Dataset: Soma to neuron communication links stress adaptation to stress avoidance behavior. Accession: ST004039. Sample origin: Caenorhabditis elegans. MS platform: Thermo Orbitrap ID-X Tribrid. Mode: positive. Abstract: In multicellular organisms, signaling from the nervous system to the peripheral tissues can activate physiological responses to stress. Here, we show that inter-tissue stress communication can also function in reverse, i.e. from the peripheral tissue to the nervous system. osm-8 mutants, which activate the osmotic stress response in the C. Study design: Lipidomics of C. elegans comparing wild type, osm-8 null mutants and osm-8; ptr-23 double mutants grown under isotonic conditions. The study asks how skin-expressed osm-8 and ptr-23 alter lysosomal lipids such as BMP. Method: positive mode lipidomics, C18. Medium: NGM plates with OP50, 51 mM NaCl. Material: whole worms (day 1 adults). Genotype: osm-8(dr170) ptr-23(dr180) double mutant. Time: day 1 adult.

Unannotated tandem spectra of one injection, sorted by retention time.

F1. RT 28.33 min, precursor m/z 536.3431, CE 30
(130.2354, 96), (176.3087, 97), (235.6642, 93), (417.2874, 100)

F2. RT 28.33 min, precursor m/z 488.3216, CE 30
(74.0967, 91), (88.1122, 100), (244.9979, 76), (303.1114, 52), (447.7335, 60)

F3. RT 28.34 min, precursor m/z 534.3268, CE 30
(59.0603, 100), (74.0965, 91), (88.1120, 77), (294.2763, 57)

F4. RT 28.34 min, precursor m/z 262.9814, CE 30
(52.9406, 19), (55.9028, 21), (91.9182, 22), (104.9922, 100), (157.9893, 19)

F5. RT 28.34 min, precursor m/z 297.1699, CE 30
(84.5038, 100)

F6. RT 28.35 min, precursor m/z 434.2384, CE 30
(74.0963, 62), (88.1121, 100), (97.0647, 42), (158.2012, 34), (348.9519, 41)

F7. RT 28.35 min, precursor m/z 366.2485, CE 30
(57.6631, 82), (58.5662, 77), (65.5696, 87), (75.1479, 93), (105.6895, 78), (156.6758, 100), (208.1934, 93)

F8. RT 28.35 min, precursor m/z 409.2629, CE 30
(73.0382, 54), (97.0643, 100), (122.0855, 73), (246.2706, 64), (346.8893, 62)

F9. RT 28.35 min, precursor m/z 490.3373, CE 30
(59.0603, 88), (88.1120, 100), (97.0648, 49), (101.0170, 43), (101.0591, 47), (123.0799, 40), (442.1496, 50)

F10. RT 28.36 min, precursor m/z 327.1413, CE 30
(58.8875, 83), (123.0806, 100), (173.1920, 88), (201.0033, 93)

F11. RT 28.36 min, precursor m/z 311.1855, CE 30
(54.8695, 88), (73.3184, 93), (87.5747, 95), (116.2511, 89), (123.1951, 87), (302.8309, 100)

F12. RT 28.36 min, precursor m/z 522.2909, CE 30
(57.0124, 75), (88.1121, 91), (97.0650, 100), (197.8602, 67)

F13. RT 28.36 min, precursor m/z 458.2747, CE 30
(86.5850, 43), (88.1119, 100), (101.4904, 39), (171.9312, 42)

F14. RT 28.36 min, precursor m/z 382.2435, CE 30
(87.2853, 90), (109.2364, 92), (121.1267, 83), (128.6005, 100), (202.7957, 94)

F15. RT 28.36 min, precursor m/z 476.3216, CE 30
(59.0602, 61), (88.1118, 100), (123.0796, 53), (234.2011, 52), (277.1641, 52)

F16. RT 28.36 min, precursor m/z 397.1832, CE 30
(58.6620, 84), (62.1417, 80), (62.6500, 84), (114.7858, 100), (233.7420, 90)

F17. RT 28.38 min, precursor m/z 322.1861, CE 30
(82.8358, 100), (248.4229, 100)

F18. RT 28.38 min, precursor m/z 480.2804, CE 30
(79.0045, 73), (97.0650, 100), (124.0109, 62), (127.0300, 66)

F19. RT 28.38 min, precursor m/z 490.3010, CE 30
(59.0604, 51), (70.5585, 49), (88.1117, 100), (109.3641, 50), (123.5070, 48), (143.5497, 47), (353.7986, 52)

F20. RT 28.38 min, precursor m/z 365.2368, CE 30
(79.1159, 84), (178.2710, 80), (213.7958, 100), (257.7294, 72), (279.9029, 97)

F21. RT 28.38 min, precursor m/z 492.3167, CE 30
(99.0436, 100), (321.1669, 78), (333.3879, 98), (428.2094, 85), (456.4999, 81)

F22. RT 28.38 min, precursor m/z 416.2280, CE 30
(88.1122, 100), (92.0483, 28), (241.0114, 29), (242.8479, 34), (304.3503, 33), (332.8728, 31)

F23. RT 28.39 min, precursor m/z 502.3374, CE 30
(75.0222, 40), (88.1120, 100), (343.9328, 39), (365.9179, 36)

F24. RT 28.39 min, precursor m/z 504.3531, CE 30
(88.1121, 100), (99.0436, 53), (123.0805, 55), (241.0668, 39)

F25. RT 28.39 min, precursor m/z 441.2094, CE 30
(53.3386, 92), (113.0711, 100), (150.1832, 83), (183.4547, 88), (214.9492, 97), (297.4998, 95)

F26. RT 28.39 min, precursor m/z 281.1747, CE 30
(81.5114, 10), (104.9921, 100), (253.5301, 9)

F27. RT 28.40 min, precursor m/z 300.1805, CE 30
(81.8314, 88), (87.2947, 100), (129.9364, 99), (207.5000, 83), (293.3642, 89)

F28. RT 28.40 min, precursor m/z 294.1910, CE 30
(67.9067, 91), (86.0829, 91), (125.9618, 85), (181.0737, 100), (243.7436, 99), (264.0313, 100)

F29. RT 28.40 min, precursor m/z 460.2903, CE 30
(88.1122, 100), (198.0173, 60), (237.2542, 57), (276.1094, 56), (386.7176, 57)

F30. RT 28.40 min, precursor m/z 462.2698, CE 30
(56.4884, 35), (88.1121, 100), (97.0649, 64), (140.2640, 32), (168.4602, 39), (212.5572, 36), (324.1331, 36)

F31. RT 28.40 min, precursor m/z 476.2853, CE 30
(88.1121, 100), (453.2086, 78)

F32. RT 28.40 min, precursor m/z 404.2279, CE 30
(51.9015, 33), (53.0379, 29), (65.8954, 30), (88.1120, 100), (97.0649, 42), (99.0438, 56), (101.0592, 33), (130.8844, 38), (201.2133, 35)

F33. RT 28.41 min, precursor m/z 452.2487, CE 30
(97.0646, 99), (97.8540, 100), (138.1541, 94), (370.8587, 88)

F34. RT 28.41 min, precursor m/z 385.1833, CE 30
(97.0644, 87), (123.0803, 82), (137.0578, 89), (183.0638, 100), (280.0711, 94)

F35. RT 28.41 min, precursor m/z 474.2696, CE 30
(59.0604, 77), (88.1120, 100), (151.1339, 63), (156.9405, 69), (215.7497, 64), (223.2441, 63), (262.1713, 60)

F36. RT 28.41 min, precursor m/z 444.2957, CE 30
(76.3806, 48), (82.4165, 55), (87.6317, 43), (88.1117, 100), (435.3434, 51)

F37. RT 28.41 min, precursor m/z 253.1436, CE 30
(50.4741, 100), (98.8005, 92), (222.0365, 100), (243.5701, 99), (253.1423, 96)

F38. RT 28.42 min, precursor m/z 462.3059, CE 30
(88.1120, 100), (97.0648, 64), (102.1275, 47), (113.0599, 67), (121.1016, 39), (169.0851, 61), (320.2131, 48)

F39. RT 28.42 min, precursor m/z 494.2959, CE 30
(59.0605, 97), (97.0650, 100), (99.0438, 67), (211.8134, 85), (459.7235, 69)

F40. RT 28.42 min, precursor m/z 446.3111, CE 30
(53.5014, 38), (53.5737, 41), (67.9861, 40), (88.1119, 100), (178.3783, 42), (288.8768, 49)
